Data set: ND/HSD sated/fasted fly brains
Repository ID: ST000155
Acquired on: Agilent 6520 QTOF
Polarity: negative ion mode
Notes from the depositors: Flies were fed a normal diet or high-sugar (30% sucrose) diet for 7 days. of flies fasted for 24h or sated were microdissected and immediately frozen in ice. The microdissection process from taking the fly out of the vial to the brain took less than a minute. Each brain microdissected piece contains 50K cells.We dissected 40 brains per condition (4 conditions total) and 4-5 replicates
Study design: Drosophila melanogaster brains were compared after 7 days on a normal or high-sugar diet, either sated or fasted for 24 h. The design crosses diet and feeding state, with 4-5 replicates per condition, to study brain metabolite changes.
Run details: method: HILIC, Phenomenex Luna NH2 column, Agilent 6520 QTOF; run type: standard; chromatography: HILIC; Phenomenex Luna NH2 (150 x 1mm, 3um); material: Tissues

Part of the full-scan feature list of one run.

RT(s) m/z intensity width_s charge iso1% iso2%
236 691.975 1.7e3 24 - - -
243 293.178 3.7e3 14 1 19 -
248 427.126 2.4e3 50 - - -
248 210.926 1.7e3 6 - - -
252 253.082 5.8e3 13 1 16 -
252 349.204 1.7e3 17 1 32 -
253 245.043 3.1e4 73 - - -
255 101.025 1.8e3 54 - - -
256 339.198 1.4e3 17 - - -
259 265.148 3.6e3 17 1 22 -
259 283.068 2.3e3 13 - - -
261 209.066 6.2e3 70 - - -
261 246.047 2.9e3 66 - - -
263 247.041 1.2e4 74 1 12 -
263 241.073 8.1e3 23 - - -
263 325.184 4.1e3 17 1 25 -
264 249.033 1.5e3 15 - - -
265 59.015 2.8e3 76 - - -
270 242.076 1.5e3 24 - - -
272 311.168 3.8e3 16 - - -
272 193.053 1.6e3 152 - - -
281 297.153 1.5e3 17 - - -
286 311.295 2.2e3 20 - - -
304 379.251 2.9e3 18 1 29 -
305 283.264 8.2e4 21 1 21 -
308 285.270 2.0e3 21 - - -
311 281.249 2.2e3 24 1 29 -
316 251.096 7.9e3 22 - - -
317 269.248 3.8e3 21 1 26 -
327 210.925 2.7e3 178 - - -
328 255.233 5.8e4 25 1 18 2
330 351.221 2.0e3 25 - - -
340 249.031 1.7e3 6 - - -
343 241.217 4.4e3 35 1 23 -
348 176.044 1.8e3 20 - - -
359 227.201 9.2e3 33 - - -
361 313.217 4.2e3 35 1 30 -
363 228.204 1.7e3 27 - - -
364 303.233 2.2e3 35 - - -
384 193.054 1.6e3 95 - - -
398 300.204 1.4e3 33 - - -
402 299.202 5.4e3 42 - - -
413 249.027 1.6e3 24 - - -
420 199.170 4.1e3 51 - - -
436 249.030 1.6e3 19 - - -
452 983.996 1.6e3 34 - - -
455 173.958 1.8e3 17 - - -
463 249.030 2.2e3 39 - - -
466 174.955 1.9e3 113 - - -
469 286.911 4.9e3 256 - - -
469 310.901 1.6e3 124 - - -
481 248.972 4.9e3 211 - - -
481 233.923 1.9e3 128 - - -
481 208.071 1.8e3 193 - - -
481 193.054 1.4e3 6 - - -
482 270.881 1.7e3 35 - - -
483 210.925 3.1e3 113 - - -
484 232.924 1.1e4 267 - - -
484 208.934 4.5e3 270 - - -
484 192.902 1.7e3 214 - - -
485 171.138 4.0e3 22 - - -
488 237.080 3.0e3 15 - - -
488 288.908 2.6e3 124 1 18 -
489 207.069 1.0e4 479 - - -
491 139.006 1.6e3 14 - - -
494 270.884 1.5e3 10 - - -
495 176.045 2.4e3 242 - - -
496 234.923 1.7e3 100 - - -
511 157.123 6.1e3 15 1 13 -
513 283.264 2.1e3 162 - - -
514 247.042 3.7e3 134 - - -
514 285.100 2.4e3 84 - - -
514 193.053 1.7e3 176 - - -
521 207.012 2.8e3 11 - - -
521 364.888 1.7e3 94 - - -
522 292.891 2.9e3 233 - - -
522 249.029 2.0e3 37 - - -
522 270.884 1.7e3 28 - - -
523 234.920 1.6e3 11 - - -
530 364.890 1.5e3 13 - - -
531 143.108 3.1e3 13 - - -
536 110.976 2.1e3 11 - - -
538 249.024 1.4e3 10 - - -
544 270.881 1.5e3 37 - - -
552 132.936 1.8e3 56 - - -
552 61.989 1.4e3 15 - - -
554 313.930 2.1e3 13 - - -
565 249.027 1.5e3 10 - - -
568 285.103 1.9e3 15 1 21 -
569 249.032 1.4e3 5 - - -
585 270.882 1.4e3 14 - - -
587 233.924 1.6e3 47 - - -
589 208.934 3.0e3 89 - - -
590 285.100 2.0e3 95 - - -
595 249.029 1.7e3 29 - - -
598 310.903 1.7e3 11 - - -
601 242.176 5.4e3 16 1 20 -
606 155.946 1.5e3 113 - - -
606 171.138 1.5e3 111 - - -
607 286.911 5.0e3 151 - - -
607 210.923 2.3e3 92 - - -
607 249.032 1.8e3 17 - - -
607 234.922 1.5e3 60 - - -
610 233.924 2.0e3 70 - - -
610 364.889 1.7e3 148 - - -
611 247.042 3.6e3 148 - - -
611 288.909 2.4e3 154 - - -
619 292.891 2.8e3 152 - - -
619 325.018 1.6e3 139 - - -
641 125.043 1.7e3 68 - - -
645 161.010 1.9e3 71 - - -
656 210.919 1.5e3 9 - - -
664 310.901 1.8e3 147 - - -
664 234.922 1.5e3 66 - - -
672 155.947 1.4e3 44 - - -
687 233.924 1.8e3 30 - - -
688 210.922 2.1e3 42 - - -
688 249.032 1.5e3 54 - - -
689 132.936 1.6e3 106 - - -
690 232.924 1.0e4 153 - - -
691 174.955 1.9e3 52 - - -
732 254.960 1.7e3 16 - - -
741 294.904 1.7e3 14 - - -
747 198.963 1.9e3 35 - - -
750 141.017 1.8e4 58 - - -
750 254.959 2.4e3 75 - - -
750 294.901 2.1e3 29 - - -
750 98.952 1.6e3 104 - - -
752 176.983 6.7e3 69 1 9 -
752 204.913 2.4e3 73 - - -
753 188.939 6.1e3 40 - - -
753 116.963 4.2e3 114 - - -
753 122.967 3.5e3 57 - - -
754 437.086 2.8e3 12 1 25 -
754 156.952 2.0e3 57 - - -
756 134.972 1.5e3 64 - - -
757 59.015 5.2e3 75 - - -
757 228.931 1.7e3 32 - - -
759 194.939 2.6e3 62 - - -
760 138.941 2.1e3 138 - - -
784 174.952 1.6e3 9 - - -
791 194.939 2.4e3 73 - - -
792 248.973 2.7e3 8 - - -
800 210.918 1.6e3 19 - - -
806 163.024 1.6e3 29 - - -
807 208.934 1.4e3 25 - - -
825 234.921 1.6e3 35 - - -
828 292.892 3.0e3 43 - - -
828 156.987 1.6e3 94 - - -
834 174.957 2.4e3 10 - - -
835 210.919 2.1e3 28 - - -
839 288.907 1.8e3 31 - - -
861 194.940 1.4e3 21 - - -
864 210.918 2.6e3 30 - - -
878 195.050 1.6e3 27 - - -
894 210.919 3.3e3 94 - - -
896 176.045 1.5e3 73 - - -
904 270.880 1.8e3 45 - - -
913 192.902 1.9e3 117 - - -
927 114.926 1.7e3 106 - - -
939 132.936 3.5e3 181 - - -
944 270.882 1.7e3 10 - - -
945 174.955 3.2e3 135 - - -
950 138.939 1.5e3 77 - - -
952 249.032 1.6e3 27 - - -
955 736.033 1.5e3 14 - - -
956 578.009 2.4e4 13 1 19 12
956 562.034 6.5e3 14 - - -
956 408.013 1.6e3 15 - - -
957 540.053 1.6e5 13 1 18 4
957 662.101 9.2e4 13 1 28 6
957 684.078 1.9e3 9 1 36 -
957 722.038 1.9e3 15 1 40 -
957 738.022 1.8e3 12 1 30 -
957 756.022 1.5e3 18 - - -
957 914.043 1.4e3 14 1 37 -
958 836.065 2.9e3 11 1 30 17
958 684.084 2.3e3 16 1 31 -
958 408.008 1.8e3 7 - - -
962 247.041 3.4e3 60 - - -
963 325.018 2.0e3 60 - - -
969 157.124 1.7e3 8 - - -
970 287.911 1.8e3 53 - - -
978 700.057 1.5e3 10 - - -
989 156.945 2.4e3 129 - - -
998 210.921 2.9e3 47 - - -
999 255.233 1.9e3 114 - - -
999 150.936 1.9e3 54 - - -
1011 155.947 3.1e3 268 - - -
1027 156.946 2.3e3 136 - - -
1039 214.913 2.3e3 95 - - -
1044 172.958 3.6e4 329 - - -
1050 173.957 4.6e3 305 - - -
1051 325.019 1.5e3 62 - - -
1056 194.906 1.5e3 11 - - -
1061 214.915 2.5e3 30 - - -
1062 154.947 2.4e4 315 - - -
1063 136.937 6.8e3 288 - - -
1069 292.891 1.5e4 171 - - -
1072 287.911 2.3e3 42 - - -
